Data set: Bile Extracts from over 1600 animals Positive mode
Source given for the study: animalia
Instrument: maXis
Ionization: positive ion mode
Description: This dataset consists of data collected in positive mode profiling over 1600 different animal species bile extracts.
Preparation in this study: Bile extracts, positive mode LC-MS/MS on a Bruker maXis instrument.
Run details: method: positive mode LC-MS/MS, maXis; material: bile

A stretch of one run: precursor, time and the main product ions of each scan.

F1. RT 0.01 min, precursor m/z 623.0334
287.9458 6
289.9445 7
331.9551 12
333.9478 6
351.9578 10
353.9547 6
393.9700 27
413.9783 14
415.9731 15
455.9883 20
457.9803 7
475.9923 25
477.9895 43
478.9897 6
540.0049 100
541.0057 12
558.0169 32
623.0323 89

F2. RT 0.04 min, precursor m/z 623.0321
125.9901 5
287.9488 5
289.9442 6
290.9257 5
331.9517 12
351.9602 6
393.9702 25
413.9781 15
415.9689 11
455.9909 18
457.9794 7
475.9939 21
477.9896 34
540.0067 100
541.0085 14
558.0160 30
559.0214 6
623.0338 96

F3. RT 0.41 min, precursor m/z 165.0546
103.0518 70
103.0853 4
104.0577 15
107.0502 6
118.0529 5
119.0660 4
120.0781 100
121.0464 4
121.0865 7
136.0435 4

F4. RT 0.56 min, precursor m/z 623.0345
125.9855 5
287.9429 6
289.9449 8
311.9447 5
331.9522 12
351.9616 11
393.9716 25
413.9772 17
415.9734 12
455.9868 24
457.9833 8
475.9931 22
477.9886 45
478.9830 5
540.0048 100
541.0092 12
558.0168 31
623.0338 87

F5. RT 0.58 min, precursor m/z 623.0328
289.9409 8
290.9285 8
291.9353 5
331.9529 14
351.9606 10
353.9579 6
393.9681 25
413.9760 16
415.9706 15
455.9839 23
457.9838 6
475.9960 27
477.9882 39
478.9861 6
540.0064 100
541.0076 12
558.0188 33
623.0318 88

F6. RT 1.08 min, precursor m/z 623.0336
269.9370 6
287.9505 6
289.9438 8
291.9417 5
331.9516 14
351.9565 9
373.9687 5
393.9677 25
413.9754 16
415.9721 13
455.9893 20
457.9791 7
475.9925 21
477.9880 35
540.0073 100
541.0076 13
558.0182 35
623.0326 88

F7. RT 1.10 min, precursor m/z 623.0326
287.9461 6
289.9452 9
331.9508 13
333.9472 5
351.9554 6
353.9542 6
393.9691 25
395.9619 5
413.9760 16
415.9709 15
455.9875 26
457.9818 9
475.9914 26
477.9883 41
540.0048 100
541.0076 13
558.0182 35
623.0311 91

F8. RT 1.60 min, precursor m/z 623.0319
289.9441 5
290.9256 5
329.9597 5
331.9522 14
351.9591 9
393.9705 21
395.9644 7
413.9743 15
415.9713 15
455.9880 20
457.9858 8
475.9940 25
477.9876 39
540.0057 100
541.0115 11
558.0168 39
559.0217 5
623.0310 92

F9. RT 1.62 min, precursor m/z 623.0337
125.9889 6
287.9499 6
289.9428 8
331.9536 13
351.9605 8
353.9581 6
393.9718 24
413.9748 19
415.9710 17
455.9862 22
457.9802 8
475.9930 27
477.9895 46
478.9912 6
540.0054 100
541.0105 12
558.0165 36
623.0314 94

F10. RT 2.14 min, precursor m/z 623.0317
269.9350 5
287.9423 4
289.9407 7
331.9525 12
351.9620 10
353.9548 6
393.9733 26
413.9770 14
415.9716 15
455.9852 20
457.9900 6
475.9919 21
477.9884 39
539.8876 4
540.0046 100
541.0086 11
558.0170 33
623.0301 84

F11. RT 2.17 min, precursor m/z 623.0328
125.9903 6
287.9494 7
289.9444 8
331.9553 13
351.9587 10
353.9528 6
393.9708 25
395.9658 7
413.9772 16
415.9727 15
455.9874 20
457.9832 8
475.9949 24
477.9906 42
540.0068 100
541.0072 12
558.0167 33
623.0322 83

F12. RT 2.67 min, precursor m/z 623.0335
287.9497 7
289.9383 7
291.9410 5
331.9513 17
351.9577 11
353.9543 6
393.9719 27
413.9767 16
415.9734 15
455.9863 17
457.9828 8
475.9911 24
477.9911 41
478.9927 5
540.0044 100
541.0067 13
558.0168 35
623.0317 94

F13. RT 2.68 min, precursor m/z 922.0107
183.9400 2
226.0206 2
279.0983 2
300.9946 2
301.0697 43
302.0776 10
303.0854 1
565.9630 2
610.3660 2
644.0072 2
677.9637 3
723.0756 1
790.0071 2
922.0132 100

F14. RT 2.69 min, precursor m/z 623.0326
289.9456 7
331.9536 11
351.9594 9
353.9537 5
373.9652 5
393.9702 19
413.9769 13
415.9770 13
455.9859 19
457.9866 6
475.9958 24
477.9893 39
478.9897 4
540.0056 99
541.0087 10
558.0142 31
559.0247 5
623.0323 100

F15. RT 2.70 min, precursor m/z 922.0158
110.0733 1
300.9698 1
301.0072 2
301.0710 35
302.0896 4
302.9489 1
338.1752 1
441.0367 2
491.4540 1
595.1779 1
619.9870 1
628.1422 1
677.9709 1
678.9943 1
758.9768 1
789.9287 1
789.9822 2
922.0141 100

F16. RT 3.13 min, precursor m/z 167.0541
115.0011 23
133.0143 45
151.0228 100

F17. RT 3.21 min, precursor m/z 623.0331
204.9734 5
287.9471 6
289.9417 8
331.9542 13
351.9585 10
353.9564 5
393.9700 25
413.9764 18
415.9707 12
455.9879 21
457.9852 6
475.9959 21
477.9886 44
478.9799 5
540.0064 100
541.0121 12
558.0167 39
623.0334 96

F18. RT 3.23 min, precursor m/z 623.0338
248.9834 5
269.9362 5
289.9413 10
331.9510 15
351.9593 11
353.9544 6
393.9689 24
413.9756 14
415.9684 14
455.9870 20
457.9831 8
475.9955 28
477.9886 40
478.9821 7
540.0057 100
541.0087 13
558.0190 37
623.0321 99

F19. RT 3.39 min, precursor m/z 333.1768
144.1024 5
186.1184 4
187.0857 4
199.1229 4
199.9887 4
214.1135 16
227.0721 4
227.1159 23
245.1256 30
246.1301 9
255.1036 4
273.1210 100
274.0925 4
274.1238 16
283.1091 5
291.1324 50
292.1351 10
315.1653 6

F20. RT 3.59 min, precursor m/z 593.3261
120.0737 3
136.0726 2
164.0659 2
168.1093 3
206.1130 3
336.0881 2
449.2984 2
450.2539 2
450.3098 3
467.2648 2
467.3320 8
468.3127 25
469.3082 12
480.2609 3
534.1582 3
563.8087 2
575.3347 3
593.3235 100

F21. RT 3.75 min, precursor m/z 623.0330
287.9479 6
289.9435 8
290.9250 7
331.9518 14
333.9490 6
351.9597 10
393.9706 28
413.9766 18
415.9705 14
455.9874 22
457.9840 7
475.9924 24
477.9894 41
478.9903 6
540.0066 100
541.0116 14
558.0158 37
623.0328 82

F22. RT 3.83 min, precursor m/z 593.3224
336.1895 9
450.2986 9
467.3176 9
468.3097 34
469.3145 12
500.2115 8
516.2150 9
536.2194 8
552.2313 24
554.2462 67
555.2549 8
570.2427 31
572.2586 61
573.2525 17
574.2589 12
576.3118 9
588.2565 9
593.3273 100

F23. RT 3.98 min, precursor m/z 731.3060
136.0796 3
148.0021 4
213.1009 15
214.1007 3
225.0826 3
227.0910 3
259.1030 9
377.0217 3
377.0579 6
377.1450 100
378.1570 17

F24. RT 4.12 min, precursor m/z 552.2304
120.0810 6
137.1344 4
158.0465 4
175.1221 4
176.0667 4
190.1688 4
199.0841 4
199.9866 5
243.0956 4
244.1461 3
325.0605 3
341.2592 4
440.1256 3
500.2409 3
534.2275 4
536.2178 4
537.2375 4
552.2332 100

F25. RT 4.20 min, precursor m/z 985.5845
325.2523 4
450.2668 100
451.2686 28
452.2676 7
462.2668 13
463.2651 4
464.2813 26
465.2865 7
468.2761 20
469.2792 6
480.2766 25
481.2786 7
482.2851 5
498.2898 7
508.2710 3
516.2994 3

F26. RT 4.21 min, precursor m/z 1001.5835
337.2518 4
450.2658 36
451.2699 12
452.2687 3
462.2663 19
463.2675 5
468.2753 7
480.2763 100
481.2803 32
482.2782 10
498.2869 13
499.2922 3
516.3003 4

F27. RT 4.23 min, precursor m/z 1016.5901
450.2693 5
462.2709 3
464.2820 5
468.2797 3
480.2770 100
481.2818 29
482.2850 12
498.2873 32
499.2884 7
500.2902 3
516.2989 25
517.3060 8

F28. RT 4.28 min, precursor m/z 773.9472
462.2651 7
480.2758 100
481.2802 30
482.2778 9
498.2878 13
499.2889 4
516.2986 6

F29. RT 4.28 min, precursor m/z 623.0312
269.9381 5
289.9429 6
329.9597 5
331.9537 10
351.9607 7
353.9545 5
393.9696 23
413.9763 15
415.9730 13
455.9887 20
457.9825 6
475.9927 22
477.9887 38
478.9886 5
540.0068 100
541.0083 11
558.0164 34
623.0316 94

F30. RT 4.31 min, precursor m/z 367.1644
103.0516 30
104.0556 5
105.0317 32
131.0475 100
132.0518 11
174.0890 12

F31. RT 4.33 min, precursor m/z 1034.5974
462.2659 7
480.2762 100
481.2797 32
482.2780 10
498.2865 12
499.2924 4
516.2966 6

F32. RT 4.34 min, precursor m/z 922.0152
161.1231 1
189.1607 1
285.2559 2
300.1122 1
337.2495 2
403.1434 1
462.2567 3
463.2662 1
480.1459 1
480.2080 4
480.2736 26
481.2799 11
482.2695 3
498.2603 2
498.2906 1
516.3039 1
789.9858 3
922.0111 100

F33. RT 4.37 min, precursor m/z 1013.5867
462.2711 8
480.2753 100
481.2799 33
482.2754 10
498.2814 14
499.2837 4
516.2969 4

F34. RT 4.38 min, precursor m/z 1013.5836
126.0200 4
462.2644 10
463.2768 3
480.2767 100
481.2794 25
482.2797 6
498.2892 17
499.2895 5

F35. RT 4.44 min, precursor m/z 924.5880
126.0241 3
309.2590 3
337.2514 5
355.2549 4
462.2003 4
462.2624 12
480.1389 5
480.2809 88
481.2780 22
482.2842 10
498.2811 4
499.2871 3
560.2691 4
789.9891 3
922.0115 100
923.0212 21

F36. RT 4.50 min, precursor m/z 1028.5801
339.2686 3
462.2636 4
464.2806 100
465.2859 25
466.2877 8
480.2798 4
482.2938 15
483.2895 4
504.2746 5
518.1922 5
522.2871 12
523.2909 5

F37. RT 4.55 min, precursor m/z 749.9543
339.2657 4
464.2814 100
465.2843 30
466.2836 9
482.2919 13
483.2959 4

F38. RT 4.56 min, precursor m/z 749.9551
339.2675 3
464.2816 100
465.2849 30
466.2832 9
482.2928 13
483.2951 4

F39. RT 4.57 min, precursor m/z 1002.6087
464.2815 100
465.2848 32
466.2826 9
482.2917 15
483.2950 5

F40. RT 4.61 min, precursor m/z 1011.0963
464.2822 100
465.2861 27
466.2839 10
480.2735 6
482.2932 41
483.2989 12
484.2952 4
486.2627 3
500.3046 14
501.3064 6
504.2763 9
522.2842 73
523.2880 25
524.2880 8
999.6052 8
1000.6017 4

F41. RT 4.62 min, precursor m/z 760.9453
339.2687 4
464.2806 100
465.2847 33
466.2844 12
482.2925 13
483.2950 4
486.2642 20
487.2672 5
504.2732 28
505.2780 7
522.2830 55
523.2880 16
524.2847 6

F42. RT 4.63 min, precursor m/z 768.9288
215.1793 3
339.2667 7
464.2811 100
465.2874 31
466.2851 9
482.2909 9
483.3003 4
486.2613 7
502.2303 7
504.2749 10
505.2805 3
522.2850 21
523.2833 6

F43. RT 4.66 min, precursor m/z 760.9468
339.2625 4
464.2805 100
465.2848 33
466.2845 8
482.2932 18
486.2665 22
487.2684 6
504.2766 28
505.2766 9
506.2709 3
522.2831 56
523.2858 18
524.2849 5

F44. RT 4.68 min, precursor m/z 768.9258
201.1651 4
208.0635 5
215.1815 3
339.2679 7
464.2796 100
465.2839 32
466.2833 12
482.2921 11
483.2976 3
486.2632 9
502.2341 8
504.2755 12
505.2774 4
520.2366 3
522.2820 24
523.2824 9

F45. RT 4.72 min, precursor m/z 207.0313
107.0773 11
118.9963 13
121.0705 15
155.0191 22
165.0360 11
169.0360 66
171.0171 24
178.9643 19
180.9889 29
186.9981 11
188.9748 13
189.0181 15
190.9602 20
191.0003 100
194.9977 13
198.9950 19
207.0290 58

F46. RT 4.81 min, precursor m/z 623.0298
287.9492 7
289.9402 8
331.9545 15
333.9440 6
351.9614 12
353.9536 7
393.9699 23
413.9791 16
415.9697 14
455.9835 20
457.9833 8
475.9951 23
477.9887 46
478.9920 6
540.0075 100
541.0063 10
558.0180 35
623.0312 91

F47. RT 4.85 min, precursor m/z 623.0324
289.9447 7
329.9586 5
331.9556 12
333.9526 5
351.9597 8
393.9696 19
395.9666 5
413.9792 15
415.9734 13
455.9864 21
457.9792 6
475.9956 21
477.9892 42
478.9769 5
540.0046 94
541.0069 17
558.0145 34
623.0317 100

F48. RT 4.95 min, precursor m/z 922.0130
175.1457 2
184.0777 3
189.1546 2
355.2597 2
365.3200 2
373.2665 3
381.3173 3
440.3187 3
457.3303 3
458.3443 4
476.3297 2
480.2390 3
482.2922 4
544.2535 3
677.9714 4
789.9746 3
791.0017 2
922.0164 100

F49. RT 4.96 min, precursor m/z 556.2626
126.0206 9
147.1140 6
201.1643 7
215.1772 5
236.0598 13
321.2575 11
349.2852 4
439.3192 28
440.3078 4
457.2425 9
457.3275 100
458.3289 35
459.3304 8
475.3365 43
476.3434 10
502.2993 11
503.3162 4
520.3099 4

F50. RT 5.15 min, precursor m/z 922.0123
227.1678 3
327.2482 2
343.2695 4
413.3493 2
415.2909 3
472.3089 2
475.0213 3
494.2849 3
511.3039 3
542.2303 3
542.2778 3
544.2533 16
545.2596 4
545.2968 4
570.1008 2
574.2101 2
600.2775 3
922.0138 100

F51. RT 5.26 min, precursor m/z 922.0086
128.0674 2
234.1566 2
236.0849 2
272.1597 2
416.9791 2
464.2558 3
466.2885 18
467.2993 4
504.2112 2
513.0353 2
528.2578 5
654.4033 2
677.9370 3
677.9762 3
789.9805 7
922.0173 100

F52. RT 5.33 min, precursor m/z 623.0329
269.9395 6
289.9452 8
311.9483 6
331.9560 13
333.9504 6
351.9539 7
393.9704 23
413.9745 15
415.9729 13
455.9879 19
457.9815 8
475.9952 26
477.9907 42
478.9908 5
540.0087 100
541.0072 13
558.0192 37
623.0338 92

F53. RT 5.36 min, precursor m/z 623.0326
269.9380 5
289.9472 7
291.9382 5
329.9590 5
331.9550 11
351.9624 8
353.9570 6
393.9712 22
413.9764 15
415.9741 17
455.9897 21
475.9952 22
477.9893 38
478.9753 5
540.0071 90
541.0051 9
558.0148 30
623.0320 100

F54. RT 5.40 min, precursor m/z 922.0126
119.0870 3
160.0513 3
183.0684 3
184.0786 4
316.1004 3
366.1718 3
408.1744 3
426.2564 3
437.1942 20
438.1781 4
438.2105 4
481.3065 3
511.2421 3
515.3183 3
573.2244 3
673.3360 3
809.8451 3
922.0144 100

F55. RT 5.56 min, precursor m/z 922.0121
135.0009 5
140.0690 14
215.1797 6
357.2751 7
365.3272 5
383.3278 29
384.3283 5
401.3397 18
415.2601 5
436.3375 9
436.3807 23
449.2425 5
481.2382 5
481.2796 7
489.2064 4
527.2814 8
528.2743 5
922.0189 100

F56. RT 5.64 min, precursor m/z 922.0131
169.0251 3
357.2690 4
441.3018 3
496.2194 4
531.2524 4
657.2031 3
708.2706 3
789.9751 7
922.0173 100

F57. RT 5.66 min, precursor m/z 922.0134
107.0864 4
115.0555 3
137.1302 3
160.0023 4
275.1467 3
383.3755 4
478.3157 3
619.3868 4
623.3051 3
677.9688 4
922.0057 100

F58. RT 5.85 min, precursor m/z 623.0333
287.9436 7
290.9312 7
331.9503 11
333.9492 7
351.9599 11
391.9800 6
393.9720 23
395.9643 8
413.9767 15
415.9703 17
455.9880 27
475.9931 26
477.9868 41
478.9858 6
540.0057 100
541.0063 14
558.0155 36
623.0330 98

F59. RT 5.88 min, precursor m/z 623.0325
289.9434 11
311.9541 7
331.9522 13
351.9553 10
353.9503 7
373.9629 7
393.9698 25
413.9794 14
415.9671 12
455.9897 14
457.9784 9
475.9946 20
477.9898 43
540.0070 100
541.0152 14
558.0132 37
559.0269 7
623.0325 92

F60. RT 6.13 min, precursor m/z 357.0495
95.0596 6
98.9776 8
107.0764 9
161.1278 7
215.1834 6
253.1306 6
268.9776 21
270.9723 7
285.0123 20
286.0031 7
303.0167 8
324.9830 12
325.9870 9
342.9963 100
343.9976 15
344.9907 29
345.9944 10
351.3529 6

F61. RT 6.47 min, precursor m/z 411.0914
130.0490 14
151.0396 4
168.0538 3
222.1217 3
224.0585 8
225.0456 17
226.0425 10
227.0405 28
228.0419 12
229.0400 5
268.9890 3
300.0598 5
301.0620 10
301.9953 3
302.0469 6
312.3211 5
314.2811 3
411.0910 100

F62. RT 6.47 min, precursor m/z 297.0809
107.0896 6
135.1052 5
191.1724 5
225.0372 33
226.0395 11
227.0272 6
248.9902 6
265.0158 12
266.9955 38
267.9998 12
268.9929 12
281.0434 11
282.0478 9
282.9812 7
283.0292 100
284.0276 22
285.0204 10
292.9026 4

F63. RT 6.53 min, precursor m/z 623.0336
269.9361 10
289.9454 6
291.9332 6
331.9530 14
333.9572 6
351.9603 7
393.9722 24
395.9605 6
413.9756 17
415.9673 14
455.9919 20
457.9823 6
475.9912 29
477.9900 38
540.0071 100
541.0128 11
558.0184 33
623.0330 90

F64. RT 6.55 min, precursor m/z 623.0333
287.9447 7
289.9407 8
331.9539 14
351.9542 9
393.9676 25
395.9691 6
413.9739 18
415.9737 16
455.9897 22
457.9829 8
475.9963 19
477.9892 46
478.9794 7
539.8929 8
540.0083 100
541.0042 14
558.0179 36
623.0337 99

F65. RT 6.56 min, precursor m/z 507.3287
104.1043 25
124.9916 4
167.9797 4
171.0607 3
180.9640 3
184.0251 4
184.0717 35
185.0670 4
245.1207 3
341.3079 6
365.3451 3
381.1404 4
381.1896 3
449.2389 6
505.4113 3
507.3287 100

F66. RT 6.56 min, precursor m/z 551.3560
104.1069 24
105.1091 4
124.9995 4
153.0474 4
171.0594 4
175.1531 4
183.0960 3
184.0720 100
185.0782 8
215.9945 5
254.0122 4
296.9906 3
331.2226 4
411.1960 4
425.2159 4
462.2697 4
532.3853 4
551.3550 71

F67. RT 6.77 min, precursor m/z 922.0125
122.9925 6
135.0027 9
184.0756 7
301.1292 13
399.2432 7
448.9489 5
450.8224 5
458.0333 5
563.0317 5
592.2048 6
644.9742 6
710.3916 5
790.0116 7
922.0200 100

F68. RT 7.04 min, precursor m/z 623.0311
269.9301 7
287.9417 8
289.9438 13
290.9295 7
331.9529 16
351.9589 10
373.9612 6
393.9709 22
413.9739 13
415.9771 13
455.9838 28
475.9878 24
477.9885 36
478.9773 7
540.0051 100
541.0030 15
558.0181 45
623.0354 91

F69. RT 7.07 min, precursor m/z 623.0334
204.9766 7
289.9440 9
290.9336 7
331.9560 18
351.9577 9
353.9594 8
373.9589 7
391.9734 7
393.9710 20
413.9783 13
415.9697 17
455.9864 15
475.9943 25
477.9896 49
540.0045 100
541.0017 18
558.0154 35
623.0311 98

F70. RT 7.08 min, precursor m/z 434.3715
152.0660 6
179.1017 7
299.1812 9
336.3132 6
359.0082 6
364.3274 5
378.3127 12
378.3454 41
379.3500 9
382.3221 6
402.2730 10
402.3029 17
402.3499 100
403.3576 24
432.3746 9

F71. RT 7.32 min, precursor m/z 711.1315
184.0652 3
184.0821 3
223.0584 2
224.0615 2
239.2375 2
303.0291 2
349.1925 3
357.2774 2
359.0181 3
369.2060 2
383.1888 2
385.2455 2
416.0164 3
417.0302 5
708.3610 2
711.1259 100

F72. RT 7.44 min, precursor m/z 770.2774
135.0042 6
162.1122 7
184.0155 7
184.0718 100
239.0824 11
264.2711 5
294.9384 5
332.1867 6
336.0797 5
349.2069 5
351.2308 8
359.0353 9
369.2135 7
375.2295 10
431.0979 5
625.5247 5
627.5233 9
770.2731 22

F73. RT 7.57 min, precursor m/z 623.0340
287.9460 6
289.9378 9
331.9537 11
351.9598 11
373.9574 6
393.9713 30
395.9664 7
413.9773 15
415.9724 20
455.9838 21
457.9838 9
475.9854 19
477.9890 45
540.0063 100
541.0010 10
557.9485 6
558.0145 40
623.0308 88

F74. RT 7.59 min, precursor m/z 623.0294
289.9450 7
331.9503 11
353.9612 6
393.9738 22
395.9724 10
413.9768 11
415.9683 14
455.9854 15
476.0003 16
477.9912 42
478.9911 7
540.0050 100
541.0107 13
558.0205 34
560.0180 6
620.1046 9
621.0949 7
623.0359 89
